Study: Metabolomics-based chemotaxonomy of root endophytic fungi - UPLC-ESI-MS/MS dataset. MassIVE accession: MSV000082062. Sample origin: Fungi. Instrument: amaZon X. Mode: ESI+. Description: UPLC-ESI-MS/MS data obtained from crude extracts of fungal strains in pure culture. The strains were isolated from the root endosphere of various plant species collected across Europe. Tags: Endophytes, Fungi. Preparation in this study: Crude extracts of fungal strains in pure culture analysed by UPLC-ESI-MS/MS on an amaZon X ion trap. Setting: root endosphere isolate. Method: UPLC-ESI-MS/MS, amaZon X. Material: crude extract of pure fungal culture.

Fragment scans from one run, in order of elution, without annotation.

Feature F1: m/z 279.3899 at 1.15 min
strong (>30%): 149.0525 165.1017 180.0825 190.2405 196.2095 204.9794 218.9520 220.0886 223.0258 231.9342 249.1180 261.1317 261.9061 263.1583 264.9279
medium (5-30%): 234.2440 237.0194 259.9595

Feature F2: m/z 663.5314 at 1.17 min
strong (>30%): 551.1987 552.2396 607.2788 608.3381
medium (5-30%): 495.2582 521.4294 551.4418 598.8885 600.0131 607.5555 609.2492 619.1653
weak (<5%): 496.1631 551.7085 553.2649 588.9907 622.7593 646.7742

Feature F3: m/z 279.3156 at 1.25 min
strong (>30%): 148.9682 165.0842 180.0301 183.1784 201.1043 219.0934 251.0497 260.8967 261.1619
medium (5-30%): 149.9001 163.1468 195.1154 213.9903 216.8967 219.9330 238.9455 250.1158 261.9462

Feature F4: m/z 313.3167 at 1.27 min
strong (>30%): 105.0844 137.1557 160.8659 161.9906 172.1275 175.0844 183.0972 203.0222 214.1157 221.0219 231.2502 239.2099 252.1677 257.2053 268.7387 277.1281 295.1451 296.2774

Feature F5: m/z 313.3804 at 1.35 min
strong (>30%): 159.0827 181.9906 193.0845 199.2406 253.9552 256.9667 257.2623 269.9905 277.3064 294.7408 295.0889 296.2069
medium (5-30%): 201.2400 205.0923 249.0211 269.1494 271.9282 272.1836

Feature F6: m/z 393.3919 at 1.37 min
strong (>30%): 261.9595 268.1543 269.1190 296.0392 329.0616 374.1119 377.0876
medium (5-30%): 211.0444 237.0843 251.0671 271.8841 303.1155 309.1743 331.0900 335.1247 353.7408 373.3030 376.4497

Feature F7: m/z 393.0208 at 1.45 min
strong (>30%): 149.0315 168.8987 173.1011 198.9663 228.0845 267.2289 268.1180 269.1724 277.9398 279.0756 281.0585 335.1443 336.2410 351.9905 357.3031 373.2733 375.3230 376.3245

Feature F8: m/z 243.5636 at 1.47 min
strong (>30%): 165.0012 187.0531 189.2080 199.1769 199.8656 202.9279 210.9905 211.9591 215.0384 223.8501
medium (5-30%): 120.1178 135.0829 140.0874 159.0534 170.0845 179.8963 198.2037 217.1461

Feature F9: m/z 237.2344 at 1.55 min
strong (>30%): 118.0585 195.0499
medium (5-30%): 177.9771 218.0645 219.1453
weak (<5%): 108.1018 119.0084 120.0531 176.0335 176.9956 190.0532 220.1700

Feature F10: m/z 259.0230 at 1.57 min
strong (>30%): 173.9424 213.1081 237.1858 241.8397
medium (5-30%): 107.1155 120.0343 129.0842 131.0523 169.0222 188.8969 209.9285 211.8655 214.9455 223.1152 235.7718 236.8603 240.9010 242.1263

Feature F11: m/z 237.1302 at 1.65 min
strong (>30%): 118.0619
medium (5-30%): 149.9851 195.0228 219.0570
weak (<5%): 119.0391 159.0845 177.1162 189.1157 192.9579 193.1386 207.9946 217.1033

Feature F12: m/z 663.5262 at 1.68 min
strong (>30%): 551.2254 607.3123
medium (5-30%): 495.1548 496.3008 551.4570 552.1910 608.2677 608.4529 609.3392
weak (<5%): 263.9597 553.1899 599.7751 600.9054 601.4836 618.6887 619.1796 631.8666 634.7718

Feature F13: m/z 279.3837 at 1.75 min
strong (>30%): 180.0593 189.1782 201.0759 204.9787 219.0102 220.0442 224.9594 232.7718 262.1479
medium (5-30%): 127.0375 149.0180 218.1618 231.9905 234.1164 245.0112 245.1869 261.2729 276.8685

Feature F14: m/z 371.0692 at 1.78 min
strong (>30%): 111.0765 129.1076 147.0479 236.0432 240.7374 240.9686 259.1176 307.0329 353.1680 355.0101
medium (5-30%): 211.9281 239.9342 253.7718 325.2464 335.2763 335.8655 354.2415 366.0530

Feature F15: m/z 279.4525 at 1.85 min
strong (>30%): 121.0901 135.0965 149.0189 176.9791 181.0174 189.2405 192.0376 205.1194 221.2056 223.0216 224.2659 228.8968 240.1469 243.1415 253.8969 261.0939 262.0712 263.1327

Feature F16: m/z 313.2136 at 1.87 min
strong (>30%): 198.9288 226.9361 227.0886 254.0061 255.2093 279.2365 285.0846 294.1613 295.2645
medium (5-30%): 145.1154 210.9896 228.8969 235.8030 239.1155 239.9281 243.1780 252.0870 302.0530

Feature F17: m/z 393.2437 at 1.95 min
strong (>30%): 183.0880 215.0531 236.0220 267.1631 268.2341 269.1932 281.2427 342.8036 352.0219 372.8712 374.0401 375.2228 376.1513 377.3306
medium (5-30%): 199.1722 296.0110 313.8969 379.2756

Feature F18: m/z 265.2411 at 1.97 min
strong (>30%): 192.0477 217.0531 219.9744 224.0149 231.0844 243.8965 246.0792 246.9856 247.2082 253.9279
medium (5-30%): 109.0848 149.1757 153.0528 182.9905 185.9907 218.9368 223.1466 233.0527

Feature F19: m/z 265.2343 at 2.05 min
strong (>30%): 155.0821 192.0219 206.1779 247.0605 248.1722
medium (5-30%): 127.1459 135.1774 137.1416 173.1781 193.1451 199.0847 206.8658 222.9914 229.1780 235.0217 237.2084 245.0532 245.8344

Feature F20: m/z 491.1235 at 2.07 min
strong (>30%): 278.9720 363.0031 363.9815
medium (5-30%): 234.9568 260.9281 296.0305 297.0000 298.9916 335.9731 348.0299 361.9987 375.9525 432.5235 443.8130 471.4058 472.0016 473.0160 474.8555

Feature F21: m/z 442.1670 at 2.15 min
strong (>30%): 353.9887 397.9491
medium (5-30%): 326.7205 354.9957 355.9539 367.0291 380.9157 383.0713 398.9656 400.0321 416.7973 417.8926 423.9851 425.3341
weak (<5%): 312.1468 352.8890 426.1508 438.5387

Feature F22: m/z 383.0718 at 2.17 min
strong (>30%): 283.8925 323.9296 325.0673 338.0143 339.0245
medium (5-30%): 218.9283 273.0668 284.9612 285.9599 312.2742 322.0145 359.8577 361.0530 363.0471 363.9868 364.2305 365.0127 366.0836

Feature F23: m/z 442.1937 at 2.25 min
strong (>30%): 353.9557 354.9699 397.9286
medium (5-30%): 338.0330 356.0273 375.4485 377.9200 379.0217 380.8932 395.7995 415.9319 417.1178 417.3970 418.8635 420.2309 424.0809 424.8290 438.8351

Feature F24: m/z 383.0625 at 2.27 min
strong (>30%): 206.9181 273.0382 283.9283 293.9700 307.0475 323.8893 324.9452 336.1341 337.8686 369.2180
medium (5-30%): 197.1397 284.9440 298.2644 309.9882 324.1008 338.8987 343.0446 355.8990

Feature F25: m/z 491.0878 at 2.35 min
strong (>30%): 249.1350 336.0665 357.9897 375.9900 446.9851 455.0187
medium (5-30%): 286.7768 336.9621 346.0068 358.9734 362.9924 376.9707 394.3742 411.0943 457.0780 473.0343 473.9380 474.9468

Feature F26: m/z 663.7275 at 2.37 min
strong (>30%): 551.2475 552.2601 607.3620 608.3336
medium (5-30%): 419.9247 495.1032 511.5225 538.9608 540.2595 550.9143 557.8945 599.9744 609.3265 618.9575 625.9218 626.9164 640.6305 646.8860

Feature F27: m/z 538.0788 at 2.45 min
strong (>30%): 277.9898 280.0047 295.9944 367.0058 387.9961 406.0092
medium (5-30%): 252.0668 260.0183 264.0500 278.9679 296.9691 297.9796 350.0384 369.9417 385.0467 407.0211 412.0349 501.9420

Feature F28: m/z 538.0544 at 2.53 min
strong (>30%): 264.0428 277.9868 279.0327 280.0021 296.0101 297.9625 387.9967 406.0151
medium (5-30%): 252.0367 262.0027 297.0082 367.0249 369.9670 385.0470 405.0359 407.0266 501.9937 521.0326

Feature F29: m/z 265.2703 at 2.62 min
strong (>30%): 155.0502 221.1087 247.0430
medium (5-30%): 137.0568 149.1387 151.0210 179.0320 183.0452 185.1466 203.0883 205.1298 211.0785 225.0592 229.0618 245.2193 248.0997 248.9907 253.7763

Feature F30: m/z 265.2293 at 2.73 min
strong (>30%): 155.0617 179.0396 220.9665 247.0813
medium (5-30%): 137.0732 149.0275 183.1136 185.0804 203.0219 204.9903 221.1641 235.2406 245.0365 245.2675 246.1165 248.1155
weak (<5%): 164.1156 178.1470

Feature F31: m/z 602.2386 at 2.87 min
strong (>30%): 359.9792 361.9612 407.0323 539.0281
medium (5-30%): 200.9807 252.9758 265.0089 272.0096 296.9628 405.2863 408.0639 508.2790 509.8967 514.1155 535.1129 537.8339 538.1610 539.7713

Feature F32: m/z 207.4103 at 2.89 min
strong (>30%): 161.0902 171.0878 189.0856
medium (5-30%): 111.0788 117.0843 118.1470 119.1224 120.9606 135.1465 138.1154 143.0845 145.0287 147.1247 163.1047 172.0314 179.0941 187.9278 190.0322

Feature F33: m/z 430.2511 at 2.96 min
strong (>30%): 297.9962 316.0268 386.0587 412.2374 413.1907
medium (5-30%): 171.9593 266.0058 272.0474 272.9930 299.0002 300.7744 312.9933 317.0205 366.0999 394.0351 398.8968 409.3062 411.9857

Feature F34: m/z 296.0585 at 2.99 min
strong (>30%): 251.9496 253.0319 277.9626
medium (5-30%): 172.9276 183.0857 183.8388 184.9592 192.1783 233.9977 239.1552 249.0592 253.8052 255.7717 260.0299 273.9907 277.2101 279.0926 279.2310

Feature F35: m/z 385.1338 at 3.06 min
strong (>30%): 273.0661 307.1291 339.1736 340.1228
medium (5-30%): 158.0505 163.1784 222.9479 231.2441 241.0694 274.0645 308.0790 310.0419 365.1821 366.0935 367.1913 368.0659 376.2094 378.4510

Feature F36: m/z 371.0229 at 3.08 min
strong (>30%): 129.0217 259.0566 307.0596 353.0626 355.0402
medium (5-30%): 111.1415 147.0120 235.9867 237.0926 240.9076 241.2405 257.0200 272.0060 281.9814 308.1127 325.9198 328.3343 352.3666

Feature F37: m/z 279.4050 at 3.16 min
strong (>30%): 133.0842 134.9496 167.0672 181.0842 205.8966 218.9687 220.1323 225.0226 235.0847 245.2054 251.0220 260.1127
medium (5-30%): 201.0219 233.1458 249.9395 261.1503 261.8111 264.1937

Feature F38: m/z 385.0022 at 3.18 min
strong (>30%): 206.9906 241.0974 255.0577 273.0750 296.2111 307.2112 339.1421 341.0139 350.0930 352.0681 356.7708 362.2717 364.9656 367.1134 367.3474 368.0289 369.1256 374.2038

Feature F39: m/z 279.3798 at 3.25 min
strong (>30%): 220.0009 261.0945
medium (5-30%): 105.1159 109.0996 113.1370 136.0190 153.0583 154.9907 166.0295 178.8346 190.0435 211.1780 214.9838 219.0511 234.8032 245.0775 260.2021 263.2764

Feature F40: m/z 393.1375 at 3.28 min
strong (>30%): 149.0740 169.0561 199.0753 267.0868 268.1109 269.2188 281.3278 333.9281 335.9905 348.8660 351.8825 357.3648 363.0531 364.0576 375.0967 376.2196 376.9873 378.4593

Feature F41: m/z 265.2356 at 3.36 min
strong (>30%): 150.0532 155.0486 183.0185 217.0531 235.0841 247.0843
medium (5-30%): 132.1467 135.0217 137.0169 148.9588 155.1483 163.8345 178.9856 220.9479 245.8971 251.0842
weak (<5%): 246.1845

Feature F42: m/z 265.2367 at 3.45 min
strong (>30%): 133.1421 149.1468 221.0739 229.0063 232.9830 234.0534 236.9901 246.1501 246.9884 247.1992 248.1060
medium (5-30%): 109.0841 111.1470 159.0529 163.1765 178.9663 182.0221 213.0530

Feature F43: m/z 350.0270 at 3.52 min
strong (>30%): 287.1007 330.0569 332.1314 333.1188
medium (5-30%): 137.0393 161.0844 170.9906 232.0218 263.9592 288.9872 293.1728 296.0544 306.8971 314.0373 318.0844 321.1373 328.0321 331.1194

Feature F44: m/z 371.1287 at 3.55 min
strong (>30%): 129.1033 133.0822 177.0821 327.1625 352.1357
medium (5-30%): 147.0609 221.1280 235.9305 240.9395 242.0705 258.8791 259.1668 283.1967 286.0103 307.0972 311.1040 312.0785 353.1002

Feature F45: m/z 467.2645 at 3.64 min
strong (>30%): 421.0666 448.1454 448.9536 449.1773
medium (5-30%): 203.0486 272.0850 308.0297 388.0826 404.0772 404.3870 406.1326 422.1214 423.2507 430.0413 443.7717 449.9779 451.0724 451.8979

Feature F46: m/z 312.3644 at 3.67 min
strong (>30%): 145.0571 177.0571 188.0808
medium (5-30%): 117.1106 176.1032 178.0604 189.0034 195.0281 277.2555 289.9611 293.2422 293.9348 295.0543 298.8970
weak (<5%): 145.9800 253.2064 280.2404 291.9857

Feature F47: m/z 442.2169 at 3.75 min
strong (>30%): 368.9746 398.0107 398.9874
medium (5-30%): 350.9678 353.9954 365.0321 369.9815 378.9894 380.0253 380.9987 397.0327 415.9706 416.9534 423.9597 425.0008
weak (<5%): 370.9883 400.1753 438.7343

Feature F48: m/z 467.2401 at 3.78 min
strong (>30%): 280.0872 332.1005 334.0775 405.0707 407.0887 448.1347 449.1547 450.0439 451.2030
medium (5-30%): 243.9789 354.0159 378.0256 396.1833 419.9194 432.0074 433.0750 445.3720 458.4671

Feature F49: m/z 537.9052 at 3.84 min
strong (>30%): 278.0284 295.1032 295.9864 384.0244 385.0554 406.0096 417.0661 421.9989 423.0221 424.0135 520.0267
medium (5-30%): 252.0103 297.0417 297.9810 388.0157 403.9875 519.0493 519.5262

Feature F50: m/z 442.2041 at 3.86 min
strong (>30%): 313.0395 391.1350 392.7728 396.0035 400.1795 401.0048 423.0481 424.0770 425.0797
medium (5-30%): 329.1730 348.2406 351.3680 356.1798 377.0217 395.0189 396.3311 409.1162 422.7763

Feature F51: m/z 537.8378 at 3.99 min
strong (>30%): 295.1207
medium (5-30%): 278.0230 294.1346 296.0278 297.0614 384.0119 385.0634 406.0752 421.9700 422.9695 424.0139 475.9883 520.0333
weak (<5%): 293.1066 365.9085 385.9865 519.1730 520.2305

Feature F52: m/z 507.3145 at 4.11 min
strong (>30%): 385.1172 386.1176
medium (5-30%): 263.0874 264.0919 265.0806 267.1060 328.0946 378.1344 489.2249 490.2537
weak (<5%): 323.9883 350.0585 384.1859 408.0065 443.1059 477.1082 488.1830 491.2487

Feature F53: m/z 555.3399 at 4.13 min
strong (>30%): 311.1011
medium (5-30%): 264.9924 267.0765 309.0317 310.0400 312.2031 384.0483 398.0193 419.9493 421.0579 422.0925 432.0400 434.0538 511.2264 536.1514 537.1880 538.1129 541.7930

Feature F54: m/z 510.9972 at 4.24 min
strong (>30%): 267.0851
medium (5-30%): 265.0827 268.0569 495.1738
weak (<5%): 266.1376 491.1110 492.0269 494.1793

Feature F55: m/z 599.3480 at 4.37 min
strong (>30%): 373.1052 426.9269 483.1372 501.1946 519.1613 537.0764 550.3132 556.2466 557.0664 568.1530 580.0369 580.9812 582.1042 583.0973
medium (5-30%): 352.0670 357.1422 513.2069 528.1372

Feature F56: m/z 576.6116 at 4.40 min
strong (>30%): 211.0942 251.1217 326.1938 461.2478 462.2963
medium (5-30%): 183.1421 212.0729 252.1179 327.2291 330.9994 443.1100 514.1128 518.1039 556.9731 558.2535 559.0350 563.0891
weak (<5%): 353.0218

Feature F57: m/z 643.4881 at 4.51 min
strong (>30%): 373.0437 392.0508 560.0248 579.1359 579.7830 579.9856 588.9346 589.8708 598.0095 600.1812 601.0809 604.1289 605.7968 618.4996 624.0682 625.2065 625.7188 626.1423

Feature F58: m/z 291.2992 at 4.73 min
strong (>30%): 255.0509 273.0342
medium (5-30%): 274.0449
weak (<5%): 227.0547 243.0780 245.0097 256.0348

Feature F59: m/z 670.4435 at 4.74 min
strong (>30%): 621.9684 622.9526
medium (5-30%): 555.9503 556.9580 562.9060 573.9536 581.9766 591.9784 598.9294 603.9513 620.9742 623.9622 634.9035 651.9791 652.8787 653.9565
weak (<5%): 574.9164 617.8959

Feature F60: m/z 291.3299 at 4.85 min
strong (>30%): 255.0312 273.0257
medium (5-30%): 274.0253
weak (<5%): 227.0380 243.0504 245.0114 256.0331

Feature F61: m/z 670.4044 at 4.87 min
strong (>30%): 621.9559 622.9263 650.8699 652.8401
medium (5-30%): 344.9538 346.9384 555.9153 573.9906 574.9363 580.9581 603.9195 604.9945 620.8649 624.0005 634.9686 651.9156 652.9857 653.8972

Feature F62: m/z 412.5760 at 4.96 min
strong (>30%): 393.1460 394.2541 395.1795 396.1212 396.4259 397.2434 398.3204
medium (5-30%): 131.0351 143.0453 167.0643 173.1946 235.1711 267.2388 269.2145 276.2643 297.0911 313.0983 365.2197

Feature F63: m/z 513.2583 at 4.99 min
strong (>30%): 493.2207 493.9215 495.2322 496.1656 497.2177
medium (5-30%): 283.9739 439.1297 449.1490 456.1884 477.2153 478.1246 478.4794 479.2797 481.2555 482.1265 485.0210 494.2157 511.1875

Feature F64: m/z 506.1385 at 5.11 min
strong (>30%): 390.0135
medium (5-30%): 263.9412 280.0731 280.9453 281.9915 309.8945 324.0064 324.9596 346.0000 391.0353 391.9831 407.9508 408.9953 435.9789 456.9882 476.0179 488.0838 489.0756

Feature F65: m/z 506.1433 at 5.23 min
strong (>30%): 390.0258 407.9922
medium (5-30%): 279.0625 280.0064 281.0151 281.9854 291.9742 324.0070 324.9828 389.1543 390.9745 409.0094 451.1663 469.1906 476.0852 487.1474 488.1801 489.1220

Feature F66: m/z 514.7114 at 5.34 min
strong (>30%): 245.0767 495.2120 496.2047 497.1979
medium (5-30%): 373.1361 414.1638 455.1949 457.1909 477.2046 480.2240 483.1751 487.2611 498.2550 499.1096
weak (<5%): 232.1991 344.2200 400.0221 493.0910

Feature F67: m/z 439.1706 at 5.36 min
strong (>30%): 403.2527 419.2612 421.2211
medium (5-30%): 281.1326 295.2405 297.1481 309.1767 323.2276 333.2035 375.2231 385.2133 401.2757 402.2304 404.2747 409.2664 420.1957 422.2391 423.2822

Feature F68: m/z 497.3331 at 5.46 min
strong (>30%): 479.2136 480.2021
medium (5-30%): 421.2036 439.2220 461.2564 462.2169 477.2628 478.1918 481.2381
weak (<5%): 341.1237 449.2098 454.2354 455.1497 456.1046 459.1994

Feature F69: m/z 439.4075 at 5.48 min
strong (>30%): 403.2108 420.2562 421.2334
medium (5-30%): 279.1102 283.2014 297.1072 311.1840 323.1344 335.1780 339.1638 351.2017 385.2254 391.2103 404.2899 409.2314 419.2760 422.2524 423.2690

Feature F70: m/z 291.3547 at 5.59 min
strong (>30%): 273.0349
medium (5-30%): 231.0466 245.0320 274.0108
weak (<5%): 227.0682 232.0753 243.0880 246.0453 255.0373

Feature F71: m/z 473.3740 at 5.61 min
strong (>30%): 419.2851 437.2426 455.2669
medium (5-30%): 279.1990 281.2354 363.2314 381.2026 401.2711 407.2320 420.2514 421.3012 425.1974 436.3023 438.1817 439.2328 454.2099 456.2402 457.1932

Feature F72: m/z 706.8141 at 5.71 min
strong (>30%): 398.3347 560.3354 561.3596
medium (5-30%): 380.3174 399.2820 400.3978 562.3359
weak (<5%): 561.0233

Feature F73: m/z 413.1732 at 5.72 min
strong (>30%): 126.0689 143.0677 147.0724 159.0868 169.0887 197.0530 253.1627 260.2415 376.0778 380.1184 380.3222 381.2177 382.3155 393.2888 394.2947 395.0947 396.1057 403.1469

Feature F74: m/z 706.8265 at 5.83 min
strong (>30%): 398.3637 560.3634 561.3507
medium (5-30%): 399.3878 562.3083 562.4580
weak (<5%): 357.2094 380.2950 427.9908 528.2964
